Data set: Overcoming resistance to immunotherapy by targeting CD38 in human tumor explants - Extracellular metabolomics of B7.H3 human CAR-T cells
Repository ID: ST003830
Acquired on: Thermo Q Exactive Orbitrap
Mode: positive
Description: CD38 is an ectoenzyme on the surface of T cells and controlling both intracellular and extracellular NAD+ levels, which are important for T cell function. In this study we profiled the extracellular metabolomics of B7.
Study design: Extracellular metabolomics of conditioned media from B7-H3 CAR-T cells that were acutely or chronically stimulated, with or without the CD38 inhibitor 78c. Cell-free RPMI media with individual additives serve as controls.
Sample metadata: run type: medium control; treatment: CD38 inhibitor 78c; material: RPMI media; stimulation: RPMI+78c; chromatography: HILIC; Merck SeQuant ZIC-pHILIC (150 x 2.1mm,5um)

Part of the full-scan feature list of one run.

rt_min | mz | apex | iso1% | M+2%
6.79 | 158.154 | 1.7e6 | - | -
6.79 | 263.076 | 6.4e5 | - | -
6.79 | 154.086 | 4.7e5 | - | -
6.79 | 243.061 | 4.3e5 | - | -
6.80 | 186.160 | 1.3e6 | 12 | -
6.80 | 237.087 | 9.8e5 | 13 | -
6.80 | 295.104 | 4.2e5 | - | -
6.80 | 236.056 | 3.6e5 | - | -
6.82 | 134.081 | 1.1e6 | - | -
6.82 | 509.219 | 8.2e5 | 28 | -
6.84 | 146.045 | 6.7e5 | - | -
6.88 | 158.081 | 2.7e6 | 8 | -
6.88 | 188.056 | 5.1e5 | - | -
6.90 | 144.982 | 1.1e6 | - | -
6.90 | 203.139 | 9.7e5 | - | -
6.90 | 146.981 | 5.8e5 | - | -
6.90 | 283.123 | 4.2e5 | - | -
6.92 | 202.119 | 2.7e6 | - | -
6.92 | 74.024 | 1.3e6 | - | -
6.92 | 267.145 | 5.6e5 | - | -
6.92 | 109.101 | 4.6e5 | - | -
6.94 | 112.087 | 1.1e6 | - | -
6.96 | 162.113 | 8.6e5 | - | -
6.96 | 333.091 | 6.7e5 | - | -
6.96 | 199.058 | 4.1e5 | - | -
6.98 | 195.038 | 3.2e6 | 6 | -
6.98 | 173.056 | 2.6e6 | 8 | -
6.98 | 158.118 | 2.2e6 | 10 | -
6.98 | 168.077 | 1.4e6 | - | -
6.98 | 275.124 | 1.3e6 | 11 | -
6.98 | 116.107 | 8.9e5 | - | -
6.98 | 214.083 | 7.6e5 | - | -
6.98 | 241.118 | 5.4e5 | - | -
6.98 | 687.215 | 5.0e5 | 53 | -
6.98 | 182.093 | 4.6e5 | - | -
6.98 | 413.142 | 4.0e5 | - | -
6.98 | 186.040 | 3.8e5 | - | -
7.00 | 291.640 | 2.0e6 | 22 | -
7.00 | 186.088 | 1.6e6 | 7 | -
7.00 | 155.082 | 1.5e6 | 10 | -
7.00 | 233.113 | 1.2e6 | 10 | -
7.00 | 144.102 | 9.4e5 | - | -
7.00 | 107.967 | 5.7e5 | - | -
7.00 | 206.078 | 5.3e5 | - | -
7.00 | 263.146 | 5.0e5 | - | -
7.00 | 225.135 | 4.5e5 | - | -
7.02 | 227.103 | 1.2e6 | 9 | -
7.02 | 328.160 | 7.1e5 | - | -
7.02 | 290.135 | 5.9e5 | - | -
7.02 | 219.098 | 5.4e5 | - | -
7.02 | 287.087 | 4.7e5 | - | -
7.02 | 211.012 | 4.7e5 | - | -
7.02 | 258.991 | 4.4e5 | - | -
7.02 | 275.111 | 3.7e5 | - | -
7.04 | 367.150 | 2.3e6 | 18 | -
7.04 | 358.125 | 7.4e5 | - | -
7.04 | 201.040 | 6.5e5 | - | -
7.04 | 234.134 | 5.6e5 | - | -
7.04 | 182.129 | 5.2e5 | - | -
7.04 | 331.064 | 4.4e5 | - | -
7.04 | 201.074 | 4.1e5 | - | -
7.06 | 216.123 | 1.1e6 | - | -
7.06 | 325.038 | 6.2e5 | - | -
7.06 | 384.113 | 5.9e5 | - | -
7.06 | 181.053 | 4.3e5 | - | -
7.06 | 118.051 | 3.8e5 | - | -
7.06 | 344.071 | 3.6e5 | - | -
7.08 | 302.121 | 2.3e6 | 10 | -
7.08 | 174.014 | 2.3e6 | - | -
7.08 | 244.118 | 1.4e6 | - | -
7.08 | 322.088 | 5.1e5 | - | -
7.08 | 261.121 | 4.9e5 | - | -
7.08 | 432.087 | 4.6e5 | - | -
7.08 | 451.131 | 3.4e5 | - | -
7.10 | 410.105 | 1.5e6 | 34 | -
7.10 | 253.067 | 1.2e6 | - | -
7.10 | 123.055 | 1.1e6 | - | -
7.10 | 341.083 | 1.1e6 | 24 | -
7.10 | 144.066 | 9.5e5 | - | -
7.10 | 539.148 | 7.9e5 | - | -
7.10 | 303.056 | 7.6e5 | - | -
7.10 | 198.076 | 7.6e5 | - | -
7.10 | 152.032 | 7.3e5 | - | -
7.10 | 311.147 | 6.2e5 | - | -
7.10 | 258.109 | 4.4e5 | - | -
7.10 | 284.134 | 4.1e5 | - | -
7.10 | 278.075 | 3.9e5 | - | -
7.10 | 307.115 | 3.9e5 | - | -
7.11 | 119.016 | 2.9e6 | - | -
7.11 | 201.087 | 2.7e6 | 9 | -
7.11 | 141.066 | 2.6e6 | - | -
7.11 | 143.082 | 1.7e6 | - | -
7.11 | 192.075 | 1.3e6 | - | -
7.11 | 175.108 | 1.1e6 | - | -
7.11 | 242.114 | 1.0e6 | - | -
7.11 | 289.090 | 1.0e6 | - | -
7.11 | 198.088 | 9.7e5 | - | -
7.11 | 136.043 | 9.5e5 | - | -
7.11 | 259.092 | 9.3e5 | - | -
7.11 | 160.097 | 9.0e5 | - | -
7.11 | 184.072 | 7.2e5 | - | -
7.11 | 274.140 | 6.7e5 | - | -
7.11 | 353.118 | 6.3e5 | - | -
7.11 | 162.076 | 5.8e5 | - | -
7.11 | 220.082 | 5.4e5 | - | -
7.11 | 344.134 | 5.0e5 | - | -
7.11 | 272.135 | 4.9e5 | - | -
7.11 | 199.072 | 4.6e5 | - | -
7.11 | 161.092 | 4.1e5 | - | -
7.11 | 142.134 | 3.9e5 | - | -
7.11 | 244.129 | 3.8e5 | - | -
7.13 | 171.090 | 2.6e6 | - | -
7.13 | 171.077 | 1.8e6 | - | -
7.13 | 295.129 | 1.3e6 | 22 | -
7.13 | 118.120 | 1.2e6 | - | -
7.13 | 126.103 | 9.8e5 | - | -
7.13 | 398.141 | 7.3e5 | 22 | -
7.13 | 154.050 | 5.6e5 | - | -
7.13 | 397.093 | 5.5e5 | - | -
7.13 | 119.093 | 5.2e5 | - | -
7.13 | 276.072 | 4.4e5 | - | -
7.13 | 347.091 | 4.1e5 | - | -
7.13 | 284.113 | 4.0e5 | - | -
7.13 | 200.128 | 3.8e5 | - | -
7.13 | 355.055 | 3.6e5 | - | -
7.13 | 213.033 | 3.5e5 | - | -
7.15 | 109.076 | 1.5e6 | - | -
7.15 | 118.121 | 1.2e6 | - | -
7.15 | 283.117 | 1.1e6 | - | -
7.15 | 96.068 | 6.1e5 | - | -
7.15 | 152.082 | 3.7e5 | - | -
7.15 | 153.066 | 3.5e5 | - | -
7.17 | 96.081 | 2.5e6 | 11 | -
7.17 | 159.113 | 2.3e6 | - | -
7.17 | 170.085 | 1.7e6 | - | -
7.17 | 395.097 | 1.0e6 | - | -
7.17 | 317.098 | 5.8e5 | - | -
7.17 | 216.098 | 5.1e5 | - | -
7.17 | 170.034 | 4.5e5 | - | -
7.17 | 198.113 | 4.2e5 | - | -
7.17 | 310.125 | 3.6e5 | - | -
7.19 | 119.084 | 2.5e6 | - | -
7.19 | 170.118 | 1.5e6 | - | -
7.19 | 123.097 | 9.9e5 | - | -
7.19 | 402.212 | 6.4e5 | - | -
7.19 | 80.050 | 5.1e5 | - | -
7.19 | 73.078 | 4.2e5 | - | -
7.21 | 267.123 | 1.0e6 | - | -
7.21 | 172.100 | 4.8e5 | - | -
7.21 | 288.203 | 3.7e5 | - | -
7.23 | 156.102 | 3.0e6 | 15 | -
7.23 | 84.044 | 1.7e6 | - | -
7.23 | 242.102 | 1.2e6 | - | -
7.23 | 303.082 | 1.2e6 | - | -
7.23 | 232.118 | 1.1e6 | - | -
7.23 | 118.095 | 7.5e5 | - | -
7.23 | 90.055 | 7.1e5 | - | -
7.23 | 85.029 | 6.6e5 | - | -
7.23 | 224.039 | 6.1e5 | - | -
7.23 | 186.149 | 5.7e5 | - | -
7.23 | 214.108 | 5.5e5 | - | -
7.23 | 304.120 | 4.1e5 | - | -
7.23 | 205.064 | 3.6e5 | - | -
7.25 | 205.097 | 2.6e6 | - | -
7.25 | 112.087 | 2.6e6 | - | -
7.25 | 300.105 | 1.5e6 | - | -
7.25 | 116.103 | 1.3e6 | - | -
7.25 | 97.076 | 1.1e6 | - | -
7.25 | 156.072 | 9.2e5 | - | -
7.25 | 110.072 | 7.0e5 | - | -
7.25 | 113.071 | 6.7e5 | - | -
7.25 | 107.967 | 5.8e5 | - | -
7.25 | 187.144 | 5.1e5 | - | -
7.25 | 244.093 | 4.7e5 | - | -
7.25 | 336.176 | 4.7e5 | - | -
7.25 | 215.103 | 4.6e5 | - | -
7.25 | 174.113 | 3.9e5 | - | -
7.27 | 118.077 | 3.3e6 | - | -
7.27 | 116.065 | 2.4e6 | - | -
7.27 | 127.050 | 1.9e6 | - | -
7.27 | 278.107 | 6.3e5 | - | -
7.27 | 187.108 | 5.1e5 | - | -
7.29 | 245.150 | 2.0e6 | - | -
7.29 | 116.084 | 1.6e6 | - | -
7.29 | 103.039 | 1.3e6 | - | -
7.29 | 245.124 | 6.3e5 | - | -
7.29 | 310.113 | 4.7e5 | - | -
7.31 | 116.062 | 1.3e6 | - | -
7.31 | 327.158 | 7.8e5 | - | -
7.31 | 382.097 | 7.2e5 | - | -
7.32 | 121.081 | 2.9e6 | - | -
7.32 | 116.105 | 2.8e6 | - | -
7.32 | 116.059 | 9.2e5 | - | -
7.32 | 116.093 | 7.0e5 | - | -
7.32 | 231.077 | 6.9e5 | - | -
7.32 | 116.049 | 5.0e5 | - | -
7.32 | 116.097 | 4.0e5 | - | -
7.32 | 220.093 | 3.6e5 | - | -
7.34 | 221.092 | 7.4e5 | - | -
7.34 | 204.143 | 7.2e5 | - | -
